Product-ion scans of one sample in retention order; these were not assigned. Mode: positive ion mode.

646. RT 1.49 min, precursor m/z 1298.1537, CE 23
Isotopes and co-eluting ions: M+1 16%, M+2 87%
[782.4400, 100%]; [780.4435, 77%]; [784.4382, 69%]; [958.3081, 27%]; [778.4443, 22%]; [776.4468, 22%]; [956.3123, 21%]; [786.4343, 19%]; [954.3256, 12%]; [1016.2708, 12%]; [202.0893, 10%]; [960.3149, 9%]; [898.3653, 6%]; [1081.4204, 5%]; [138.9065, 5%]; [313.1008, 5%]; [411.2291, 5%]; [360.7057, 5%]; [546.1492, 5%]; [160.1640, 4%]; [256.2317, 4%]

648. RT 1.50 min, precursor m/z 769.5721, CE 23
[228.9613, 100%]; [202.0892, 71%]; [710.9109, 35%]; [103.9008, 34%]; [746.2859, 31%]; [184.0815, 31%]; [441.1949, 29%]; [177.0222, 29%]

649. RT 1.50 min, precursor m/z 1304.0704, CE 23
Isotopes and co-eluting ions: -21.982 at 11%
[780.4433, 100%]; [778.4465, 66%]; [782.4407, 43%]; [954.3170, 16%]; [956.3178, 13%]; [784.4390, 12%]; [776.4498, 12%]; [786.4335, 10%]; [952.3232, 5%]; [788.4302, 5%]; [664.5273, 4%]; [1012.2809, 4%]; [662.5308, 4%]; [962.3109, 3%]; [958.3102, 3%]; [1014.2710, 2%]; [228.9687, 2%]; [960.3040, 2%]; [546.6100, 2%]; [790.4320, 2%]; [606.5695, 2%]; [660.5270, 1%]

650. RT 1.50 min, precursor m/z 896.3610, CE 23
[546.6144, 100%]; [548.6130, 65%]; [430.6963, 58%]; [604.5762, 41%]; [664.5278, 36%]; [432.6953, 34%]; [202.0892, 30%]; [606.5677, 30%]; [254.8251, 28%]; [228.9720, 28%]; [228.9597, 26%]; [488.6541, 25%]; [428.7018, 20%]; [256.8213, 19%]; [285.3115, 18%]; [96.0072, 17%]; [203.8324, 17%]

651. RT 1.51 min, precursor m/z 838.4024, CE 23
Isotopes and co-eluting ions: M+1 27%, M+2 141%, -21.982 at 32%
[780.4451, 100%]; [778.4466, 96%]; [548.6116, 92%]; [488.6540, 72%]; [782.4404, 69%]; [228.9619, 62%]; [546.6151, 62%]; [430.6975, 54%]; [254.8232, 53%]; [202.0891, 44%]; [606.5679, 42%]; [664.5298, 42%]; [784.4337, 38%]; [198.8630, 36%]; [228.9744, 36%]; [428.6990, 32%]; [178.0868, 29%]; [208.7796, 29%]; [604.5696, 28%]; [185.8435, 28%]; [624.3605, 28%]; [750.1806, 28%]

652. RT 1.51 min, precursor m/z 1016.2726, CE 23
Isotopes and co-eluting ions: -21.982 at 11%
[666.5239, 100%]; [664.5267, 70%]; [548.6100, 62%]; [550.6064, 58%]; [782.4402, 54%]; [784.4360, 51%]; [546.6150, 40%]; [608.5632, 40%]; [780.4403, 37%]; [606.5689, 32%]; [668.5221, 32%]; [432.6939, 31%]; [430.6969, 27%]; [726.4808, 24%]; [604.5705, 21%]; [724.4816, 20%]; [490.6532, 19%]; [722.4876, 18%]; [552.6030, 18%]; [492.6512, 16%]; [662.5335, 16%]; [198.8617, 12%]

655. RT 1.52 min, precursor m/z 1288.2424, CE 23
[782.4402, 100%]; [780.4417, 86%]; [958.3113, 74%]; [956.3165, 74%]; [784.4378, 54%]; [960.3113, 39%]; [778.4477, 32%]; [954.3214, 28%]; [964.3026, 17%]; [180.0731, 11%]; [786.4415, 10%]; [788.4261, 10%]; [546.1185, 10%]; [171.2224, 9%]; [443.5284, 9%]; [342.9209, 9%]; [180.0623, 9%]; [562.9564, 8%]

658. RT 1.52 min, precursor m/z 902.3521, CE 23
[550.6081, 100%]; [434.6915, 77%]; [432.6944, 62%]; [608.5671, 52%]; [548.6086, 51%]; [552.6045, 46%]; [668.5208, 44%]; [492.6504, 44%]; [610.5629, 43%]; [784.4405, 39%]; [490.6541, 37%]; [786.4328, 30%]; [571.8087, 28%]; [324.4002, 25%]; [715.8785, 25%]; [135.8443, 25%]; [144.1402, 24%]; [414.0456, 24%]; [144.0196, 22%]

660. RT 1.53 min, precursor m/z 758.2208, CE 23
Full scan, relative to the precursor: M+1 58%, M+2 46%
[299.0617, 100%]; [503.1071, 55%]; [429.0882, 55%]; [415.0365, 52%]; [359.0284, 51%]; [355.0696, 47%]; [281.0506, 31%]; [239.0952, 21%]; [167.0555, 13%]; [149.0451, 13%]; [221.0845, 13%]; [225.0435, 13%]; [341.0177, 12%]; [228.9701, 12%]; [295.1022, 12%]; [758.2171, 7%]; [293.1755, 5%]; [235.2942, 5%]; [207.0356, 5%]

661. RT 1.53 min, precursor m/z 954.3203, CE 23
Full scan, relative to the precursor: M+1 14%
[662.5301, 100%]; [546.6134, 83%]; [664.5281, 77%]; [604.5718, 52%]; [548.6104, 47%]; [606.5706, 39%]; [488.6564, 38%]; [780.4401, 37%]; [430.6967, 36%]; [720.4869, 22%]; [486.6583, 22%]; [722.4874, 21%]; [228.9669, 21%]; [428.6996, 21%]; [544.6163, 19%]; [778.4461, 18%]; [490.6534, 16%]; [432.6940, 14%]; [254.8241, 14%]; [602.5754, 13%]; [660.5276, 12%]; [256.8199, 11%]

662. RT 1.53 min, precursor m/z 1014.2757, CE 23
[664.5270, 100%]; [782.4407, 61%]; [548.6100, 56%]; [662.5298, 54%]; [780.4399, 53%]; [666.5255, 51%]; [546.6155, 48%]; [430.6973, 37%]; [606.5672, 35%]; [604.5706, 30%]; [722.4844, 29%]; [228.9686, 26%]; [488.6544, 24%]; [490.6517, 20%]; [550.6089, 17%]; [778.4483, 17%]; [724.4822, 17%]; [202.0892, 15%]; [432.6938, 15%]; [256.8206, 14%]; [428.7012, 13%]; [720.4865, 12%]

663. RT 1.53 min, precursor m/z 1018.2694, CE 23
[666.5255, 100%]; [668.5222, 93%]; [548.6105, 88%]; [550.6058, 80%]; [784.4389, 74%]; [664.5223, 53%]; [608.5666, 43%]; [432.6942, 43%]; [606.5695, 37%]; [786.4373, 36%]; [782.4383, 36%]; [552.6063, 35%]; [610.5641, 33%]; [490.6530, 31%]; [546.6151, 25%]; [726.4814, 22%]; [430.6971, 22%]; [256.8215, 20%]; [228.9606, 20%]; [670.5207, 19%]; [434.6902, 19%]; [488.6549, 17%]

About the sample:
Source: Homo sapiens
MS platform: Thermo Orbitrap Exploris 240
Sample: time: 24 hours post infection; material: cultured fibroblast cells; treatment: HCMV infection (TB40/E-GFP); strain: HFF-hTERT fibroblasts; chromatography: Reversed phase; Phenomenex Kinetex C18 (100 x 2.1mm,2.6um)
Title: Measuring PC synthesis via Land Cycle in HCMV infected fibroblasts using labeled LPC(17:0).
